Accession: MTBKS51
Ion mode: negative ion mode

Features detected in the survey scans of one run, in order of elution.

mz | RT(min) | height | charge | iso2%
938.046 | 3.78 | 2.8e1 | - | -
931.036 | 3.78 | 2.1e1 | - | -
891.092 | 3.79 | 6.9e1 | - | -
911.054 | 3.79 | 6.0e1 | - | -
859.131 | 3.79 | 4.1e1 | - | -
894.080 | 3.79 | 2.4e1 | - | -
789.162 | 3.79 | 2.4e1 | - | -
520.981 | 3.80 | 7.6e1 | - | -
927.039 | 3.80 | 1.8e1 | - | -
466.081 | 3.81 | 9.2e1 | - | -
137.011 | 3.81 | 3.7e1 | - | -
578.098 | 3.81 | 7.2e1 | - | -
863.117 | 3.81 | 4.9e1 | - | -
784.142 | 3.81 | 4.2e1 | - | -
870.159 | 3.82 | 1.1e2 | - | -
310.093 | 3.82 | 8.6e1 | - | -
1194.300 | 3.82 | 5.9e1 | - | -
526.037 | 3.82 | 5.2e1 | - | -
1204.295 | 3.82 | 3.8e1 | 1 | -
1192.296 | 3.82 | 3.6e1 | - | -
733.268 | 3.82 | 2.8e1 | - | -
1206.304 | 3.83 | 1.0e2 | 1 | -
372.042 | 3.83 | 9.5e1 | - | -
1568.435 | 3.83 | 5.5e1 | - | -
1196.306 | 3.83 | 4.8e1 | - | -
433.102 | 3.83 | 4.3e1 | - | -
840.179 | 3.83 | 3.5e1 | - | -
113.023 | 3.83 | 3.4e1 | - | -
868.164 | 3.83 | 2.6e1 | - | -
161.043 | 3.83 | 2.5e1 | - | -
1929.585 | 3.84 | 1.1e2 | 2 | -
116.929 | 3.84 | 1.0e2 | - | -
367.101 | 3.84 | 1.0e2 | - | -
1738.035 | 3.84 | 9.6e1 | - | -
1377.367 | 3.84 | 9.0e1 | 1 | -
875.150 | 3.84 | 8.6e1 | - | -
793.213 | 3.84 | 8.3e1 | - | -
937.296 | 3.84 | 8.3e1 | - | -
1350.908 | 3.84 | 7.9e1 | - | -
277.074 | 3.84 | 6.9e1 | - | -
